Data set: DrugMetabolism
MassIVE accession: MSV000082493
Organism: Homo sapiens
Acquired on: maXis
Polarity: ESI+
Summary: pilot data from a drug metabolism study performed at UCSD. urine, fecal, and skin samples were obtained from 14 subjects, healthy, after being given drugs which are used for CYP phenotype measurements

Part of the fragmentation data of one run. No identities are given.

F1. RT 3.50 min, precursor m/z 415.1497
m/e RA
142.9393 1.000
147.1124 0.081
160.9478 0.113
201.1526 0.090
233.8948 0.132
254.2026 0.110
255.1611 0.106
256.2216 0.074
259.2655 0.077
289.9717 0.106
297.8405 0.103
300.1540 0.094
314.2395 0.119
321.2413 0.103
325.1662 0.129
334.9102 0.097
352.0931 0.116
356.9742 0.103
371.0580 0.097
384.9538 0.123
395.1472 0.116
399.2385 0.094

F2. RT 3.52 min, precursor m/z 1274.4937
m/e RA
257.1256 0.278
358.1676 0.247
435.1967 0.265
674.3138 0.272
795.0422 0.309
870.4579 0.346
959.4929 0.247
1178.6527 0.265
1200.3074 0.340
1210.1544 0.969
1223.0376 0.290
1232.8192 0.303
1238.2362 0.265
1239.7263 0.265
1242.2722 0.321
1248.3846 0.333
1250.0079 0.321
1253.6151 0.284
1264.0974 0.290
1264.1534 0.333
1274.4894 1.000

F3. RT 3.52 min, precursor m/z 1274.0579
m/e RA
230.1149 0.598
341.1482 0.396
354.1699 0.713
356.6722 0.305
358.1786 0.482
575.3065 0.348
1094.3761 0.280
1132.2175 0.299
1161.5841 0.311
1202.9315 0.299
1214.9323 0.561
1221.4613 0.354
1229.5991 0.280
1233.6754 0.305
1238.7709 0.506
1241.8881 0.506
1241.9484 0.280
1242.5956 0.354
1256.6272 0.341
1265.2412 0.610
1268.4603 0.280
1274.0598 1.000

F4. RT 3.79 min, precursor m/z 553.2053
m/e RA
109.0650 0.199
161.1002 0.242
216.9867 0.304
219.1409 0.211
329.1431 0.223
331.1536 0.292
333.1761 0.199
361.1674 0.180
365.2144 0.137
371.1302 0.137
373.1219 0.199
377.1658 1.000
378.1706 0.460
379.1480 0.137
426.1108 0.174
426.8241 0.180
456.9747 0.143
487.1801 0.193
491.2040 0.286
495.3031 0.168
508.1515 0.217
511.6129 0.180

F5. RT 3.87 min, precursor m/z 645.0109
m/e RA
153.1676 0.500
199.0239 0.526
236.9702 0.474
287.1352 0.369
353.1404 0.408
392.1723 0.500
422.7326 0.408
450.9721 0.447
461.1416 0.474
502.1196 0.461
508.8504 0.421
509.1042 0.434
515.2690 0.447
528.9631 0.434
552.5540 0.447
586.9468 0.684
589.2166 0.369
590.0103 0.421
606.0263 0.408
608.2684 0.474
642.0634 0.369
645.0132 1.000

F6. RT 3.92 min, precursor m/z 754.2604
m/e RA
192.0751 0.119
216.8783 0.129
232.9955 0.109
242.0443 0.112
267.1212 0.129
286.1326 0.350
287.1363 0.211
291.3104 0.102
299.1379 0.779
300.1380 0.330
450.1115 0.284
468.0651 0.119
468.8996 0.109
469.1283 0.099
520.8191 0.132
584.0657 0.116
584.2647 1.000
585.2642 0.323
615.9460 0.125
649.9957 0.119
664.2228 0.102
736.2601 0.310

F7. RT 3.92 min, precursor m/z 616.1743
m/e RA
204.9757 0.066
255.2072 0.068
269.9366 0.091
331.9515 0.201
333.2141 0.068
351.9579 0.075
372.9396 0.079
390.9282 0.071
415.9572 0.084
475.9966 0.068
498.1547 0.115
533.0686 0.068
540.0026 0.104
555.1555 0.079
557.1587 0.086
558.0157 0.143
558.1694 0.088
567.2269 0.071
569.9622 0.068
614.1804 0.135
614.3175 0.077
616.1802 1.000

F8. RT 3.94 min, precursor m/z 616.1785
m/e RA
80.9470 0.093
184.9722 0.073
226.9114 0.078
245.9102 0.075
254.9270 0.159
329.1798 0.080
331.9562 0.114
394.0326 0.116
395.9780 0.086
416.9582 0.080
475.9931 0.078
480.7513 0.078
498.1494 0.164
538.8009 0.073
556.1703 0.075
557.1629 0.200
557.9947 0.071
573.9697 0.084
599.1169 0.095
614.1967 0.200
614.2674 0.073
616.1747 1.000

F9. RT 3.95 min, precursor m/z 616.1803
m/e RA
159.1171 0.053
187.9436 0.068
194.0802 0.074
251.1122 0.050
255.1002 0.053
287.9371 0.071
299.1547 0.079
331.9538 0.052
333.9450 0.050
360.7508 0.061
408.8286 0.058
476.0000 0.053
477.9878 0.091
540.0074 0.089
548.8293 0.065
557.1599 0.165
558.1505 0.079
558.3037 0.052
579.1199 0.052
614.1177 0.050
614.1775 0.055
616.1788 1.000

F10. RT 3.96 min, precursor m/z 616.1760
m/e RA
168.0034 0.049
186.9647 0.051
216.9249 0.041
225.9316 0.056
269.9415 0.102
269.9972 0.055
290.9297 0.055
311.9435 0.041
351.9439 0.051
373.1484 0.047
411.9814 0.041
475.9823 0.064
477.9891 0.067
495.2641 0.047
498.1472 0.083
517.9264 0.056
526.9103 0.046
540.0400 0.080
557.1505 0.060
557.9973 0.080
613.8889 0.042
616.1747 1.000

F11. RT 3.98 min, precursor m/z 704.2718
m/e RA
299.1413 0.489
300.1418 0.266
327.1503 0.101
365.8599 0.106
418.1463 0.662
418.2225 0.077
419.1392 0.146
434.9495 0.088
451.0324 0.088
458.8122 0.082
468.9577 0.082
502.9496 0.114
586.2799 0.088
610.6300 0.088
627.0574 0.141
640.0232 0.096
644.0122 1.000
645.0016 0.255
646.9958 0.090
650.9813 0.085
679.1541 0.093
704.2717 0.215

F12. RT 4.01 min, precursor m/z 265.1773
m/e RA
83.0458 0.075
135.0023 0.125
136.0067 0.110
144.9877 0.084
185.1565 0.067
203.1367 0.148
207.1339 0.072
242.9055 0.070
265.1768 1.000

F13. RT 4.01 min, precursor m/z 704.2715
m/e RA
98.9866 0.095
287.1499 0.126
299.1378 0.615
331.1107 0.092
360.1418 0.078
406.1526 0.142
407.1248 0.106
416.9673 0.087
418.1494 0.372
437.2003 0.279
452.8298 0.092
462.2388 0.126
477.2193 0.078
494.7722 0.089
511.3099 0.078
559.2715 0.101
577.0879 0.140
586.9102 0.095
603.1003 0.081
621.7407 0.106
644.0124 1.000
660.2120 0.081

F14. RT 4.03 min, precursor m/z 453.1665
m/e RA
95.0484 0.092
140.0050 0.089
175.1408 0.065
176.9904 0.081
198.9762 0.068
209.1166 0.084
256.9071 0.055
263.0075 0.105
289.0715 0.050
297.1707 0.094
311.2532 0.217
325.2463 0.058
330.1658 0.063
339.1649 0.081
355.1764 0.050
363.6701 0.084
389.1893 0.055
393.0256 0.065
408.8658 0.128
412.8085 0.055
451.2272 0.063
453.1690 1.000

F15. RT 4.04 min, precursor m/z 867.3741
m/e RA
159.0905 0.044
437.1935 0.163
453.1660 1.000
454.1742 0.085
455.1699 0.156
518.9796 0.051
846.5266 0.045

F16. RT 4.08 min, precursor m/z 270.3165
m/e RA
184.2097 0.055
186.2272 0.074
214.0683 0.080
247.0892 0.046
251.2163 0.034
270.3184 1.000

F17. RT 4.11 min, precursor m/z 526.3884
m/e RA
81.0302 0.054
236.1624 0.071
277.2143 0.088
288.1913 0.064
334.9237 0.056
337.1709 0.049
349.3156 0.054
357.9316 0.060
385.2796 0.034
409.2609 0.060
411.1779 0.045
442.1785 0.056
451.1711 0.043
452.3415 0.045
472.9739 0.034
474.1090 0.062
491.2446 0.049
491.2784 0.054
495.2681 0.039
510.3755 0.095
523.0615 0.050
526.3870 1.000

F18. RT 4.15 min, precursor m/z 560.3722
m/e RA
113.0966 0.098
252.8737 0.087
270.8872 0.074
271.1134 0.114
285.1771 0.074
286.0918 0.106
290.8481 0.060
297.1536 0.076
358.7878 0.063
397.0026 0.087
445.1176 0.071
451.8253 0.093
458.8053 0.055
461.1507 0.052
505.1377 0.068
517.0464 0.074
520.0462 0.063
521.0096 0.063
545.2077 0.057
557.2300 0.134
558.1990 0.087
560.3722 1.000

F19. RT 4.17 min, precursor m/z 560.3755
m/e RA
135.1160 0.068
142.9421 0.099
158.9632 0.086
170.0950 0.120
173.0935 0.086
210.9666 0.105
251.1396 0.068
258.2285 0.079
294.9052 0.071
337.2012 0.086
355.1181 0.102
356.8557 0.081
380.8877 0.107
478.0492 0.068
482.3445 0.068
484.2936 0.099
495.1675 0.099
495.2224 0.079
495.7779 0.081
516.2440 0.092
558.3583 0.068
560.3734 1.000

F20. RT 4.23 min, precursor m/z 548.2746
m/e RA
80.9462 0.071
106.0480 0.076
176.9895 0.069
245.0798 0.092
271.1517 0.074
312.8556 0.106
359.1835 0.058
385.2668 0.058
425.2661 0.062
444.2392 0.062
449.0544 0.065
455.1880 0.124
485.2060 0.433
489.2312 0.067
492.9443 0.065
503.2079 0.060
505.2320 1.000
505.4258 0.065
506.2354 0.136
508.2401 0.062
546.2548 0.551
548.2819 0.836

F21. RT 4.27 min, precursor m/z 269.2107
m/e RA
83.0149 0.646
107.0839 0.458
121.0939 0.667
135.1120 0.354
186.2280 1.000
221.1388 0.854
228.9857 0.792
238.1285 0.917
245.0569 0.500
251.1961 0.354

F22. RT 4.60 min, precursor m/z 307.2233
m/e RA
81.0685 0.086
132.9845 0.091
135.0828 0.072
151.1472 0.079
198.9906 0.067
206.0769 0.072
241.9270 0.074
247.8925 0.051
249.2207 0.051
263.2319 0.077
284.9661 0.077
287.2804 0.091
289.1417 0.051
291.2444 0.067
299.1236 0.114
305.1564 0.047
307.2241 1.000

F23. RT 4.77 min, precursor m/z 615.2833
m/e RA
194.0871 0.095
238.1102 0.075
249.1002 0.170
252.1252 0.126
281.8760 0.075
299.1408 0.255
301.2581 0.092
311.1365 0.158
312.1317 0.087
321.2392 0.211
329.1484 1.000
330.1573 0.233
337.2053 0.095
343.2284 0.175
357.2265 0.119
476.1860 0.085
480.2166 0.192
501.0160 0.092
518.4430 0.087
582.2559 0.087
583.2584 0.090
595.5593 0.080

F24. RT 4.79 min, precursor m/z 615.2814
m/e RA
168.1067 0.122
181.0747 0.165
226.1092 0.091
261.8994 0.105
296.1217 0.122
297.1397 0.111
299.1439 0.179
300.1383 0.094
311.0981 0.091
329.1500 1.000
330.1536 0.291
343.2208 0.111
364.8528 0.088
391.1976 0.094
395.7857 0.111
430.1664 0.088
466.2917 0.097
485.1591 0.122
573.1338 0.125
579.1765 0.091
580.4287 0.094
612.3815 0.100

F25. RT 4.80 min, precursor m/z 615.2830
m/e RA
119.0201 0.150
235.0948 0.119
245.0782 0.119
257.1252 0.109
287.1191 0.133
298.1282 0.123
299.1422 0.215
305.2073 0.109
309.1764 0.160
321.2388 0.389
329.1469 1.000
330.1546 0.239
332.1308 0.113
339.1592 0.109
413.1332 0.109
463.1984 0.191
480.2070 0.136
558.0554 0.113
577.1960 0.150
581.8168 0.106
596.5608 0.113
600.2477 0.171

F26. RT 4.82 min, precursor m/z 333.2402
m/e RA
80.9474 0.056
137.1332 0.115
227.2508 0.044
246.7533 0.035
303.1308 0.061
312.9286 0.063
312.9476 0.071
331.2614 0.050
333.2423 1.000

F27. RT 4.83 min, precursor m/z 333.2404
m/e RA
77.0040 0.045
97.0999 0.050
121.0973 0.046
141.9843 0.045
151.0979 0.063
219.9376 0.037
240.2622 0.027
241.1146 0.026
257.1348 0.048
291.0522 0.032
299.2200 0.027
301.8203 0.035
308.8675 0.041
325.1656 0.037
329.2642 0.027
331.1805 0.048
331.2206 0.039
333.2367 1.000

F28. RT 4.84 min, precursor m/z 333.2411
m/e RA
121.1067 0.092
137.9620 0.066
194.1307 0.094
219.0813 0.078
293.7463 0.070
313.2082 0.084
313.3301 0.045
331.2172 0.078
333.2401 1.000

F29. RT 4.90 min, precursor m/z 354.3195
m/e RA
113.0724 0.201
117.0738 0.162
125.0754 0.123
142.1095 0.113
190.0417 0.120
191.1765 0.155
204.1840 0.172
207.1737 0.176
257.2261 0.123
260.2380 0.092
295.2721 0.194
303.2935 0.120
309.2356 0.130
309.2794 0.109
313.2903 0.310
329.2847 0.092
331.2558 0.106
331.3032 1.000
331.3568 0.102
337.3225 0.141
349.3153 0.088
354.3179 0.401

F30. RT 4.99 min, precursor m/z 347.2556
m/e RA
112.0976 0.083
145.0857 0.078
186.0397 0.086
302.0151 0.103
313.2639 0.058
322.9395 0.086
345.2389 0.171
347.2563 1.000

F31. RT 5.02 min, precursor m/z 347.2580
m/e RA
112.0987 0.129
117.0390 0.085
163.1104 0.076
182.8789 0.100
195.9761 0.102
223.0633 0.088
247.8632 0.046
289.2193 0.056
312.2427 0.059
331.1227 0.083
345.2381 0.068
347.2565 1.000

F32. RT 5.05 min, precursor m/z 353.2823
m/e RA
83.0838 0.090
95.0137 0.104
99.0639 0.088
103.0571 0.085
109.0992 0.099
113.0798 0.227
117.0746 0.131
127.0940 0.110
131.0848 0.088
135.0798 0.088
143.0449 0.107
147.0850 0.090
153.1109 0.142
253.2374 0.131
295.9025 0.085
313.2928 0.406
314.3038 0.156
327.2795 0.121
331.3019 1.000
332.3024 0.142
335.2940 0.266
349.3149 0.110

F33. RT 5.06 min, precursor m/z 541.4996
m/e RA
137.1286 0.081
160.9166 0.115
226.9529 0.086
243.0841 0.084
249.1205 0.073
257.1024 0.086
273.1836 0.081
297.2388 0.081
340.1989 0.084
363.0135 0.144
367.2758 0.099
371.2503 0.086
402.7792 0.076
413.2457 0.081
431.2750 0.081
453.0131 0.147
456.0396 0.084
474.0538 0.079
489.1825 0.081
501.2893 0.073
503.3982 0.118
541.5046 1.000

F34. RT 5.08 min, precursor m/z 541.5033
m/e RA
167.1738 0.061
195.0992 0.104
200.9463 0.080
243.9085 0.141
253.0242 0.089
256.2675 0.095
277.0494 0.061
297.2385 0.113
311.2944 0.138
312.3292 0.086
315.1158 0.076
401.3007 0.083
469.7865 0.116
473.1594 0.076
475.3751 0.070
485.1125 0.141
509.3349 0.061
523.6251 0.070
524.5034 0.073
539.3210 0.086
539.4348 0.116
541.5002 1.000

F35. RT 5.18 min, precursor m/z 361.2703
m/e RA
96.9250 0.055
149.0265 0.087
173.8583 0.050
184.8872 0.034
263.2472 0.052
265.2475 0.053
273.0463 0.056
309.9110 0.081
336.0493 0.073
343.2506 0.045
361.2692 1.000

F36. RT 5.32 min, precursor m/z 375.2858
m/e RA
90.9735 0.060
140.9021 0.051
187.0804 0.057
189.1097 0.066
225.0452 0.057
299.2542 0.055
314.7910 0.042
334.8811 0.053
339.1693 0.075
350.3460 0.077
375.2883 1.000

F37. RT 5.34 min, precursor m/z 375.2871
m/e RA
137.0852 1.000
141.0905 0.718
143.0102 0.564
194.8833 0.590
287.0955 0.974
339.2993 0.513
356.2205 0.795

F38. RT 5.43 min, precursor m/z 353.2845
m/e RA
77.0052 0.148
78.0051 0.128
126.9656 0.118
127.0956 0.138
131.0882 0.202
135.1149 0.118
169.0454 0.104
181.1172 0.108
244.2816 0.114
257.2185 0.108
293.1688 0.108
297.2101 0.135
313.1719 0.155
313.2882 0.367
314.2981 0.168
315.1694 0.128
331.1736 0.138
331.2046 0.104
331.3045 1.000
332.3015 0.141
333.3079 0.104
351.1728 0.121

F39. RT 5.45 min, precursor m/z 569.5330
m/e RA
153.1230 0.018
251.1225 0.020
277.2613 0.021
282.2773 0.043
310.3083 0.027
311.3114 0.020
315.1723 0.018
415.4013 0.017
423.1145 0.017
497.2333 0.017
511.2253 0.020
520.3013 0.020
551.4077 0.018
551.5270 0.068
552.5291 0.028
561.9124 0.018
566.3698 0.019
566.5726 0.023
567.3346 0.028
567.3951 0.018
567.5742 0.027
569.5333 1.000

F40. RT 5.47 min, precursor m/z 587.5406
m/e RA
94.0413 0.079
151.1531 0.076
177.1563 0.058
227.1980 0.076
299.2542 0.054
308.2681 0.058
337.2365 0.054
361.2340 0.324
362.2371 0.097
393.2743 0.056
409.2226 0.056
446.2591 0.068
447.3495 0.074
459.4245 0.059
469.3199 0.074
489.3936 0.054
533.4611 0.077
571.4277 0.076
584.3722 0.124
585.4083 0.191
585.5900 0.063
587.5484 1.000

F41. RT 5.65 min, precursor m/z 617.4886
m/e RA
81.0684 0.066
115.0847 0.056
227.9232 0.041
245.2294 0.054
267.9348 0.070
269.9347 0.069
281.2437 0.055
290.9268 0.051
294.0990 0.040
299.2595 0.184
300.2627 0.060
335.2181 0.077
337.2351 0.153
338.2357 0.043
413.9754 0.077
455.9950 0.068
540.0099 0.339
558.0231 0.061
614.4496 0.040
615.4598 1.000
615.5367 0.046

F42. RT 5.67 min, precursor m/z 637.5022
m/e RA
114.0676 0.053
185.0922 0.053
197.0676 0.040
233.0327 0.052
299.1549 0.043
305.2467 0.040
339.1125 0.068
339.1570 0.038
396.2138 0.050
437.1620 0.049
471.3434 0.046
524.2361 0.047
524.7654 0.050
536.6296 0.052
567.1851 0.045
584.4543 0.042
593.4164 0.064
601.2501 0.047
634.4678 0.171
635.4012 0.052
635.4936 0.213
637.4995 1.000

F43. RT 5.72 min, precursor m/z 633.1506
m/e RA
129.9821 0.028
223.0649 0.049
224.0673 0.033
225.0574 0.066
227.0870 0.027
266.9963 0.029
299.1391 0.056
300.0623 0.027
345.2461 0.026
355.0674 0.039
356.0562 0.027
361.2372 0.028
369.1931 0.036
371.1183 0.043
372.0977 0.027
373.0972 0.113
447.1280 0.030
575.4904 0.029
597.4408 0.044
615.4630 0.035
631.4623 0.057
633.1495 1.000

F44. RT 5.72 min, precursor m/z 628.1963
m/e RA
207.0358 0.140
223.0632 0.662
224.0615 0.241
226.0460 0.140
267.0019 0.179
281.0547 0.317
285.0124 0.244
298.0847 0.222
299.0602 0.502
300.0548 0.192
331.1021 0.461
341.0152 0.241
343.1061 0.157
355.0714 1.000
356.0679 0.623
357.0695 0.248
359.0264 0.200
371.1039 0.991
372.1051 0.244
373.1003 0.297
429.0768 0.144
432.0846 0.131

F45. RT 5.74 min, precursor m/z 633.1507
m/e RA
167.0575 0.028
223.0702 0.037
225.0439 0.027
237.0425 0.033
259.0885 0.028
268.0005 0.025
332.1092 0.076
343.1047 0.045
344.1172 0.044
356.0729 0.036
357.0680 0.123
373.0930 0.052
373.2290 0.027
374.0992 0.033
405.3872 0.036
430.0814 0.040
447.1205 0.086
630.2400 0.069
631.2382 0.030
631.3874 0.033
631.4554 0.045
633.1503 1.000

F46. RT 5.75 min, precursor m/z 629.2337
m/e RA
223.0625 0.077
283.1254 0.062
295.2262 0.053
298.0803 0.060
299.0583 0.108
312.1811 0.075
331.1015 1.000
332.1034 0.187
343.1013 0.692
344.0995 0.103
355.0641 0.096
356.0705 0.060
359.2973 0.066
371.1025 0.353
372.0952 0.069
373.1046 0.095
413.1812 0.058
429.0930 0.079
445.1145 0.057
615.4557 0.057
627.4514 0.060
629.2342 0.616

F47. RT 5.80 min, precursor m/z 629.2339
m/e RA
299.1345 0.075
331.1030 1.000
332.1086 0.211
343.1019 0.371
344.1053 0.078
403.3086 0.045
629.2357 0.421

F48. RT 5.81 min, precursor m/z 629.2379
m/e RA
179.0676 0.055
213.0237 0.045
247.2277 0.055
281.2475 0.045
283.0439 0.057
293.1776 0.041
331.1041 0.903
332.1026 0.229
340.2472 0.039
343.1003 0.447
344.1101 0.085
371.0905 0.065
371.1153 0.057
374.0765 0.053
393.2091 0.050
394.2067 0.036
615.4003 0.046
627.4113 0.051
629.2312 1.000

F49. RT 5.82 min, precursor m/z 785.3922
m/e RA
166.1179 0.079
339.2516 0.174
386.0408 0.090
414.3917 0.070
421.3554 0.068
425.1445 0.072
485.1061 0.086
592.1441 0.065
607.2706 0.081
613.4431 0.077
614.4461 0.079
617.4720 1.000
618.4731 0.379
619.4847 0.305
624.6078 0.070
649.1995 0.083
663.1769 0.086
698.1931 0.070
698.9874 0.072
723.0575 0.079
741.2025 0.077
768.1799 0.068

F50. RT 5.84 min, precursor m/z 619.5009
m/e RA
337.2332 0.068
339.2498 0.107
477.9904 0.057
540.0054 0.161
558.0054 0.043
617.4763 1.000

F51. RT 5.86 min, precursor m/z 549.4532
m/e RA
80.9482 0.632
177.1201 0.494
248.1737 0.552
265.2157 0.402
310.1536 0.448
351.1373 0.402
353.2393 0.379
368.2393 0.414
405.3765 0.586
413.2708 0.414
419.3920 0.391
447.2528 0.552
454.9721 0.368
468.7809 0.483
512.2748 0.460
515.4422 0.414
531.4391 1.000
532.4457 0.563
533.4473 0.632
534.4542 0.356
547.3740 0.379
547.4290 0.793

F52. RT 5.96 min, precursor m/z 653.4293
m/e RA
229.0765 0.041
230.0419 0.057
249.1098 0.046
307.8860 0.041
324.2293 0.054
371.1706 0.167
373.1868 0.209
374.1961 0.151
375.1914 0.063
389.1862 0.086
391.2003 1.000
392.2184 0.132
393.1941 0.426
395.1934 0.100
511.1667 0.044
558.5246 0.042
616.9553 0.043
651.4263 0.050
653.4229 0.261

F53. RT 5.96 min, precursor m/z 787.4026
m/e RA
184.0712 0.043
187.0694 0.043
339.2530 0.109
340.2519 0.053
404.7386 0.050
454.9978 0.056
479.2559 0.043
617.4741 0.180
617.9280 0.047
618.4856 0.109
619.4896 1.000
620.4963 0.350
621.5063 0.122
642.4738 0.090
785.4188 0.041

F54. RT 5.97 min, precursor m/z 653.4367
m/e RA
167.0275 0.055
188.0112 0.070
253.1196 0.066
263.2365 0.057
266.0347 0.057
273.0666 0.055
281.2390 0.076
299.2718 0.058
321.2043 0.061
371.1748 0.212
373.1823 0.098
374.1951 0.055
375.1849 0.112
389.1765 0.090
391.1980 1.000
392.2009 0.262
393.1962 0.357
394.1882 0.103
395.1896 0.106
399.2492 0.065
651.4139 0.070
653.4337 0.447

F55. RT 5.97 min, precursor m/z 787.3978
m/e RA
339.2454 0.123
400.7295 0.052
411.1278 0.045
476.8114 0.047
598.5843 0.046
617.4814 0.216
619.4934 1.000
620.4924 0.427
621.4976 0.054
641.4996 0.060
663.5062 0.048
731.3364 0.047
736.4783 0.078

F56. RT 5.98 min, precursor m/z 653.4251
m/e RA
149.1401 0.063
163.1087 0.060
169.1222 0.072
230.0424 0.072
246.2256 0.063
286.1085 0.077
352.1475 0.063
371.1658 0.190
373.1851 0.192
374.1869 0.149
375.1822 0.141
389.1827 0.130
391.1968 1.000
392.1995 0.155
393.1913 0.471
396.2551 0.060
427.2906 0.058
457.3610 0.065
565.1801 0.086
619.4273 0.076
650.3943 0.060
653.4266 0.409

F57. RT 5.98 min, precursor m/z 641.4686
m/e RA
115.9647 0.045
153.9707 0.051
175.0333 0.061
220.9424 0.045
277.0101 0.051
309.0769 0.049
325.2047 0.064
327.3317 0.046
343.2239 0.064
359.2054 0.090
360.2215 0.078
361.1990 0.058
361.2346 0.529
362.2347 0.062
363.2216 0.045
408.9166 0.045
456.6945 0.043
473.7436 0.046
513.9707 0.068
638.4625 0.091
639.4508 0.125
641.4720 1.000

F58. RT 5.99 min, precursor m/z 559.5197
m/e RA
129.0900 0.056
158.9633 0.069
160.9115 0.094
215.1457 0.094
236.1776 0.069
264.0408 0.067
265.2054 0.067
275.2051 0.069
285.8190 0.064
315.2589 0.060
321.7126 0.062
324.9549 0.075
333.0081 0.067
335.2906 0.099
344.7628 0.056
361.0235 0.067
375.3172 0.071
524.3168 0.056
527.3821 0.073
556.1732 0.069
557.4397 0.086
559.5228 1.000

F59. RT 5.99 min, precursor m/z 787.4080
m/e RA
184.0735 0.096
244.8446 0.064
261.1823 0.048
339.2505 0.139
419.2643 0.045
435.3394 0.046
527.2733 0.044
533.4180 0.049
566.2529 0.046
617.4796 0.252
618.4929 0.057
619.3577 0.044
619.4884 1.000
620.4351 0.053
620.5001 0.428
621.4496 0.065
621.5123 0.098
652.7031 0.053
664.4607 0.059
671.3870 0.055
685.4314 0.050
748.9717 0.045

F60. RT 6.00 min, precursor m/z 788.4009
m/e RA
184.0730 0.093
196.0414 0.059
256.8122 0.067
289.9961 0.059
381.2931 0.063
414.1864 0.057
434.2487 0.055
457.3335 0.061
549.3803 0.061
617.3707 0.063
617.4641 0.093
618.4642 0.057
619.4236 0.136
619.4883 1.000
620.4260 0.077
620.4920 0.366
621.4859 0.105
641.4650 0.093
713.3716 0.065
726.1816 0.057
748.3251 0.079
754.5959 0.087

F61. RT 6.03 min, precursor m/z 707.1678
m/e RA
114.0631 0.041
149.0415 0.036
210.0224 0.049
323.8423 0.049
327.8254 0.037
344.0141 0.043
357.0724 0.052
373.0998 0.051
374.1022 0.041
375.0917 0.036
377.2990 0.051
387.1935 0.058
400.3084 0.036
433.0834 0.036
437.1932 0.047
446.1243 0.036
447.1311 0.038
448.1203 0.042
641.4772 0.060
675.4112 0.047
705.4498 0.037
707.1667 1.000

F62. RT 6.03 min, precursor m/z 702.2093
m/e RA
167.0574 0.218
184.8875 0.292
223.0624 0.403
250.7947 0.218
267.9922 0.259
285.0059 0.523
297.0818 0.213
299.0628 0.315
341.0161 0.412
355.0674 0.815
356.0671 0.301
357.0683 0.509
358.0694 0.181
359.0234 0.301
370.7808 0.227
371.0982 1.000
373.0905 0.384
429.0861 0.361
445.3575 0.236
520.1321 0.218
559.5275 0.199
663.4570 0.889

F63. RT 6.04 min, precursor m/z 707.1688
m/e RA
223.0673 0.048
224.0621 0.027
226.0408 0.017
268.9980 0.018
281.0381 0.020
301.0565 0.059
313.2418 0.019
351.3069 0.029
355.0725 0.024
357.0633 0.044
368.1625 0.018
372.1055 0.031
373.0982 0.071
431.0825 0.066
432.0870 0.039
446.1111 0.033
447.1172 0.022
503.4255 0.026
559.4967 0.018
665.3460 0.020
688.0354 0.020
707.1671 1.000
